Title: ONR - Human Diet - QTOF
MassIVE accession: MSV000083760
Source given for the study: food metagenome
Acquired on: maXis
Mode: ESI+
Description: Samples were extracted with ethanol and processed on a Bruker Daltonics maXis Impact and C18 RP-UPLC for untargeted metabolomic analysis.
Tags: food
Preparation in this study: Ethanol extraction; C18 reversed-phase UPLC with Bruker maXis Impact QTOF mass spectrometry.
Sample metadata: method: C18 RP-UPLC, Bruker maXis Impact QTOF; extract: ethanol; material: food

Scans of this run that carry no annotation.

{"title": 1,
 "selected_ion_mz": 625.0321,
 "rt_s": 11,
 "peaks": [[623.0313, 18], [622.0288, 100], [558.0165, 4], [541.0074, 2], [540.0060, 12], [477.9903, 4], [475.9932, 2], [455.9873, 2], [415.9720, 2], [413.9777, 2], [393.9707, 2], [351.9615, 1], [331.9543, 1]]}

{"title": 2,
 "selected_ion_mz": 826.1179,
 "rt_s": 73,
 "peaks": [[644.0081, 4], [624.0322, 2], [623.0317, 14], [622.0282, 100], [540.0046, 1], [249.0604, 2], [206.0996, 3], [205.0957, 11], [203.0531, 9], [189.0734, 5], [188.0704, 31], [146.0586, 3], [144.0790, 1]]}

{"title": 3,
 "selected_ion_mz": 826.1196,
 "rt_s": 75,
 "peaks": [[644.0138, 4], [624.0283, 2], [623.0316, 14], [622.0285, 100], [540.0048, 1], [249.0624, 1], [206.1003, 1], [205.0978, 17], [203.1416, 2], [203.0529, 7], [189.0725, 4], [188.0706, 29], [159.0896, 1], [146.0592, 2]]}

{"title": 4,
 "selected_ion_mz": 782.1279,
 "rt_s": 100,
 "peaks": [[622.0280, 27], [161.1061, 26], [159.0598, 6], [145.0828, 11], [144.0806, 100]]}

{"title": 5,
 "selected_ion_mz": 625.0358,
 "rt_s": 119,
 "peaks": [[623.0317, 18], [622.0286, 100], [558.0162, 4], [541.0087, 2], [540.0063, 11], [477.9895, 4], [475.9952, 2], [455.9881, 2], [415.9731, 2], [413.9769, 1], [393.9698, 3], [351.9607, 1], [331.9549, 1]]}

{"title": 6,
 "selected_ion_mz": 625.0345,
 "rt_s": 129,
 "peaks": [[623.0321, 17], [622.0291, 100], [558.0178, 3], [541.0075, 2], [540.0065, 10], [477.9900, 4], [475.9936, 2], [455.9883, 2], [415.9735, 1], [413.9769, 1], [393.9712, 2], [331.9544, 1]]}

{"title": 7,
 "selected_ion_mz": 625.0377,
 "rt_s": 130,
 "peaks": [[623.0315, 17], [622.0289, 100], [558.0162, 4], [541.0086, 2], [540.0058, 12], [477.9905, 4], [475.9950, 2], [455.9883, 2], [415.9731, 1], [413.9770, 2], [393.9716, 3], [331.9532, 1]]}

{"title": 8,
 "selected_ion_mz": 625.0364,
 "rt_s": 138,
 "peaks": [[623.0316, 18], [622.0287, 100], [558.0173, 4], [541.0084, 2], [540.0069, 12], [477.9896, 4], [475.9935, 3], [455.9871, 2], [415.9731, 1], [413.9764, 2], [393.9708, 3], [331.9539, 1]]}

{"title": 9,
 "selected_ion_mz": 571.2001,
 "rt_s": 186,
 "peaks": [[299.1006, 6], [298.0962, 12], [297.0949, 100], [185.0416, 30]]}

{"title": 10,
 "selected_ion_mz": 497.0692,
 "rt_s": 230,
 "peaks": [[495.1834, 100], [452.1931, 9], [451.1944, 75], [410.1839, 9], [409.1823, 14], [336.0489, 8], [335.0359, 24], [289.0509, 11], [271.0419, 13], [247.1312, 17], [213.1250, 6], [186.0236, 11], [185.0212, 68], [173.0056, 57], [164.0420, 8], [163.0386, 85], [145.0286, 13], [129.1023, 7]]}

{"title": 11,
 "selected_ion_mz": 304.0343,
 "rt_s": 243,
 "peaks": [[285.0410, 25], [275.0610, 14], [274.0462, 14], [257.0433, 64], [247.0609, 40], [232.0321, 13], [230.0533, 13], [229.0511, 100], [201.0545, 42], [182.1182, 14], [179.0317, 14], [165.0164, 35], [163.0392, 21], [153.0179, 99], [149.0249, 16], [137.0226, 51], [110.9739, 13], [98.9753, 20]]}

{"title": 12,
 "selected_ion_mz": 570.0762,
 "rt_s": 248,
 "peaks": [[530.0979, 4], [529.0970, 10], [395.0273, 6], [361.1152, 4], [343.0385, 4], [325.0323, 12], [324.0258, 20], [319.1015, 6], [303.0517, 14], [301.0967, 4], [274.0650, 13], [273.0660, 93], [272.0636, 100], [271.0591, 99], [267.1220, 4], [243.1361, 5], [213.1233, 11], [86.0955, 8]]}

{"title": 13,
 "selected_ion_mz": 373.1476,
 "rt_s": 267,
 "peaks": [[373.1472, 100], [353.9544, 5], [330.1624, 10], [329.1559, 34], [311.1447, 5], [304.1159, 5], [287.1451, 8], [227.0496, 5], [210.9885, 5], [143.0814, 5]]}

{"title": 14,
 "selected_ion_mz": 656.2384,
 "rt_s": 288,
 "peaks": [[656.2422, 7], [495.1262, 9], [451.1962, 6], [450.1957, 8], [409.1849, 19], [408.1823, 100], [373.1668, 8], [372.1643, 13], [348.1606, 6], [347.1813, 6], [346.1862, 7], [189.0305, 5], [170.0278, 5], [159.0311, 5], [158.1014, 5], [155.0793, 5], [146.0271, 16], [127.0388, 5]]}

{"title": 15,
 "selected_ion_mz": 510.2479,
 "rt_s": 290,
 "peaks": [[369.2263, 7], [351.2176, 33], [278.1813, 9], [277.1810, 100], [249.1867, 11], [231.1761, 13], [166.0957, 9], [165.0884, 13], [137.0594, 39], [135.0007, 5]]}

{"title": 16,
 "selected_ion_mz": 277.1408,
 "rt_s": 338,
 "peaks": [[277.1422, 7], [275.1512, 6], [220.0600, 5], [219.0578, 35], [202.0485, 10], [201.0468, 100], [173.0499, 9], [136.0465, 4], [135.0440, 4], [105.0690, 12]]}

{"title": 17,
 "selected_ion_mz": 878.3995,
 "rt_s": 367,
 "peaks": [[593.2623, 2], [327.1400, 2], [326.1368, 12], [310.1319, 2], [309.1294, 19], [308.1263, 100]]}

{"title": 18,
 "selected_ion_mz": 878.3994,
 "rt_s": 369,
 "peaks": [[594.2737, 1], [349.1510, 1], [326.1374, 14], [310.1341, 3], [309.1297, 20], [308.1266, 100]]}

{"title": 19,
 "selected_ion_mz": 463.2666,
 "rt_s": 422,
 "peaks": [[463.2658, 100], [312.2640, 4], [311.2605, 12], [155.0096, 18], [98.9827, 3]]}

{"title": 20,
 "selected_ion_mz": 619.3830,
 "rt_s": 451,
 "peaks": [[558.0184, 27], [541.0078, 7], [540.0058, 100], [477.9897, 37], [475.9927, 17], [457.9835, 5], [455.9879, 19], [415.9747, 12], [413.9756, 11], [395.9667, 4], [393.9712, 22], [373.9643, 4], [353.9576, 4], [351.9607, 9], [349.9649, 4], [331.9538, 10], [291.9384, 5], [289.9453, 4]]}

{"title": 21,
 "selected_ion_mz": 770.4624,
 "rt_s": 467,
 "peaks": [[752.4502, 10], [630.4444, 11], [629.4414, 35], [613.4341, 10], [612.4337, 35], [611.4338, 69], [352.2233, 5], [351.2196, 8], [336.2660, 5], [335.2589, 21], [320.2193, 8], [278.1842, 20], [277.1800, 100], [249.1863, 7], [231.1727, 10], [181.0836, 5], [137.0609, 11], [95.0851, 4]]}

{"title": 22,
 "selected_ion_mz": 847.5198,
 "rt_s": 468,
 "peaks": [[847.5167, 100], [845.4952, 7], [781.5801, 4], [780.5529, 5], [569.2961, 7], [184.0743, 14]]}

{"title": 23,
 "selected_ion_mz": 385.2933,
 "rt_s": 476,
 "peaks": [[385.2921, 100], [325.3261, 6], [324.3176, 11], [297.2815, 6]]}

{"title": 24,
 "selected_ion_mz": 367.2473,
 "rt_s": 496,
 "peaks": [[367.2488, 7], [365.2700, 100], [348.2578, 5], [347.2578, 15], [324.3238, 5]]}

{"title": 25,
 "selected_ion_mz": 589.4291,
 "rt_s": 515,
 "peaks": [[589.4289, 100], [587.5527, 7]]}

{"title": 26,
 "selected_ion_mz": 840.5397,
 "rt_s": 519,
 "peaks": [[840.5339, 21], [838.5189, 6], [782.5752, 5], [781.5753, 7], [780.5540, 26], [722.4711, 5], [721.4788, 16], [598.4947, 12], [597.4859, 5], [577.5001, 5], [575.5081, 5], [185.0763, 6], [184.0731, 100], [146.9814, 8], [125.0000, 5]]}

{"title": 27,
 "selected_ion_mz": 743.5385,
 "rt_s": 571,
 "peaks": [[741.4426, 3], [604.5369, 7], [603.5370, 20], [601.5126, 2], [435.2398, 5], [434.2384, 3], [433.2314, 5], [340.2893, 2], [339.2874, 14], [338.2826, 3], [337.2744, 39], [314.2816, 4], [313.2731, 17], [309.2986, 23], [308.2953, 100], [307.2837, 14], [306.2798, 75], [184.0721, 14]]}

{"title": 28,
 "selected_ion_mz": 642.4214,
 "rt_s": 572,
 "peaks": [[642.4209, 100], [640.5855, 7], [639.9722, 6], [639.6165, 5], [639.3660, 8], [392.3158, 5], [311.2920, 11], [284.2677, 10], [283.2649, 14], [267.1217, 5], [255.2306, 7], [237.1103, 9], [171.0118, 6], [137.0598, 6], [123.0405, 6]]}

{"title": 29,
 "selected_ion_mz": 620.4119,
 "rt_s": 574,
 "peaks": [[559.0228, 4], [558.0178, 30], [541.0089, 11], [540.0063, 100], [477.9883, 36], [475.9954, 20], [457.9843, 7], [455.9892, 13], [415.9724, 12], [413.9774, 14], [395.9655, 4], [393.9714, 20], [351.9606, 7], [349.9673, 3], [333.9514, 3], [331.9546, 11], [289.9442, 5], [269.9385, 3]]}

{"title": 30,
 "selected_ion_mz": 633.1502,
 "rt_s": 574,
 "peaks": [[633.1494, 100], [598.3936, 2], [361.0312, 2], [359.0713, 2], [358.0664, 4], [357.0671, 6], [356.0715, 3], [355.0728, 4], [301.0630, 3], [300.0596, 2], [299.0607, 3], [287.0062, 2], [285.0098, 2], [283.0504, 2], [225.0585, 3], [224.0711, 2], [223.0661, 6], [207.0338, 2]]}

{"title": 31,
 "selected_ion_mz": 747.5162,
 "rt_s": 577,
 "peaks": [[711.4923, 11], [604.5419, 10], [603.5362, 31], [575.5042, 7], [339.2819, 5], [338.2766, 20], [337.2724, 73], [314.2774, 16], [313.2741, 100], [310.3002, 6], [309.2985, 21], [308.2919, 13], [307.2826, 10], [306.2802, 9], [197.0825, 5], [185.0771, 7], [184.0733, 74], [151.1508, 5]]}

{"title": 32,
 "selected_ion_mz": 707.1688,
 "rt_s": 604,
 "peaks": [[707.1683, 100], [431.0907, 2], [430.0912, 2], [373.1000, 1], [361.0298, 2], [359.0279, 1], [358.0654, 2], [357.0710, 7], [356.0718, 4], [355.0698, 5], [301.0605, 2], [300.0636, 1], [299.0636, 2], [285.0114, 1], [284.8118, 1], [225.0444, 2], [224.0630, 3], [223.0645, 3]]}

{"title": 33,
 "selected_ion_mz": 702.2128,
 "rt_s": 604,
 "peaks": [[601.5165, 13], [429.0893, 29], [372.1057, 10], [371.1010, 32], [360.0300, 12], [359.0276, 42], [357.0722, 24], [356.0706, 37], [355.0686, 100], [341.0174, 25], [299.0612, 29], [297.0839, 12], [285.0121, 18], [281.0505, 24], [267.0008, 16], [225.0439, 18], [223.0636, 42], [149.0447, 11]]}

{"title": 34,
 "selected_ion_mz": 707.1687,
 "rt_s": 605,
 "peaks": [[707.1686, 100], [705.4944, 3], [431.0848, 4], [371.1614, 3], [357.0646, 6], [355.0707, 4], [351.1761, 3], [302.8288, 3], [301.0641, 5], [300.0623, 3], [286.0122, 6], [223.0654, 3], [184.8879, 4], [184.0738, 4], [123.0403, 4]]}

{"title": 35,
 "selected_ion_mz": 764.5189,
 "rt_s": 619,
 "peaks": [[764.5183, 20], [762.5057, 4], [761.5809, 4], [761.4824, 5], [460.2540, 20], [459.2486, 79], [458.2394, 25], [457.2331, 100], [439.2281, 6], [437.2010, 4], [433.2328, 7], [426.2360, 5], [359.2544, 6], [339.2897, 7], [337.2742, 10], [195.0024, 12], [184.0730, 5], [120.9649, 4]]}

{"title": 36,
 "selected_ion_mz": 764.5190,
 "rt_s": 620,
 "peaks": [[764.5208, 23], [761.5783, 8], [761.4777, 4], [627.5301, 4], [578.5173, 4], [577.5099, 4], [460.2523, 12], [459.2471, 63], [458.2370, 17], [457.2327, 100], [457.1830, 5], [428.2471, 6], [426.2348, 4], [359.2506, 5], [339.2871, 9], [337.2754, 5], [184.0735, 19], [120.9671, 7]]}

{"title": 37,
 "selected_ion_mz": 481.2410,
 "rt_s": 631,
 "peaks": [[479.2236, 6], [299.3072, 17], [284.2888, 5], [283.2839, 20], [282.2793, 98], [281.2956, 11], [254.2476, 5], [243.2404, 16], [237.1114, 8], [227.2199, 23], [226.2167, 100], [225.2350, 22], [193.0849, 7], [181.0836, 7], [177.0883, 5], [123.0426, 6]]}

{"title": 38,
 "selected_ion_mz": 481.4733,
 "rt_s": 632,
 "peaks": [[479.3252, 5], [310.3136, 13], [300.3082, 5], [299.3083, 6], [283.2841, 26], [282.2793, 98], [281.2932, 15], [253.1035, 6], [237.1078, 12], [227.2192, 13], [226.2175, 100], [225.2290, 8], [209.0814, 6], [198.1840, 10], [197.0773, 6], [193.0813, 7], [123.0411, 11], [115.9670, 6]]}

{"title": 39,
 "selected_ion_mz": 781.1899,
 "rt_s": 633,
 "peaks": [[781.1871, 100], [431.0862, 4], [373.0994, 4], [371.1021, 4], [360.0323, 4], [359.0291, 4], [358.0695, 4], [357.0681, 16], [356.0678, 9], [355.0703, 9], [301.0598, 4], [300.0638, 3], [299.0627, 5], [281.0485, 4], [225.0600, 4], [223.0648, 4], [184.0728, 28], [149.0454, 3]]}

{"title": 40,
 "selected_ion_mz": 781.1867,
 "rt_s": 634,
 "peaks": [[781.1865, 100], [721.4886, 4], [431.0905, 6], [373.0972, 5], [361.0233, 5], [360.0342, 5], [359.0247, 3], [357.0676, 12], [356.0719, 6], [355.0726, 12], [301.0667, 4], [300.0634, 6], [299.0625, 6], [285.0100, 6], [281.0459, 4], [223.0649, 6], [185.0763, 4], [184.0739, 57]]}

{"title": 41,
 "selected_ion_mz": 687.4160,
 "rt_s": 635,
 "peaks": [[687.4148, 100], [685.5659, 7], [685.4396, 20], [684.4384, 4], [311.1441, 4], [211.0930, 4], [195.0672, 4], [190.9017, 5], [181.0824, 4]]}

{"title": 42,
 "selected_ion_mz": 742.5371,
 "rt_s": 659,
 "peaks": [[739.6010, 5], [433.2351, 8], [395.2068, 6], [339.1533, 7], [323.1512, 7], [313.2793, 6], [309.2995, 11], [308.2949, 70], [307.2808, 22], [306.2806, 100], [265.1017, 5], [195.0980, 6], [181.0829, 10], [179.0672, 9], [137.0552, 5], [123.0789, 6], [123.0417, 7]]}

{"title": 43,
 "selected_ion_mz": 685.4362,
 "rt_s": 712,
 "peaks": [[685.4357, 100]]}

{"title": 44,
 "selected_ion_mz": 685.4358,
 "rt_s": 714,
 "peaks": [[685.4356, 100]]}

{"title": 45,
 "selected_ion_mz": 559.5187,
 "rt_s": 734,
 "peaks": [[559.5158, 100], [557.4969, 6], [557.4370, 8], [557.3721, 5], [556.3051, 3], [267.1221, 3], [255.1210, 4], [237.1084, 7], [217.1016, 4], [197.0749, 3], [181.0835, 3], [177.0891, 5], [153.0542, 3], [137.0552, 7]]}

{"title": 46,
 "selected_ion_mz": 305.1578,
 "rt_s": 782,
 "peaks": [[305.1576, 100], [303.1377, 25], [167.9960, 5]]}

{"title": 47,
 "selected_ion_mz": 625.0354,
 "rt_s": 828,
 "peaks": [[623.0312, 18], [622.0286, 100], [558.0155, 3], [541.0101, 1], [540.0056, 11], [477.9892, 4], [475.9941, 2], [455.9877, 2], [415.9720, 1], [413.9771, 2], [393.9708, 2], [331.9549, 1]]}

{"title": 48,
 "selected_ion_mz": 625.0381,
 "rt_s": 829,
 "peaks": [[623.0318, 18], [622.0287, 100], [558.0177, 4], [541.0089, 1], [540.0065, 11], [477.9893, 4], [475.9936, 3], [455.9866, 2], [415.9717, 2], [413.9770, 2], [393.9706, 2], [331.9548, 1]]}
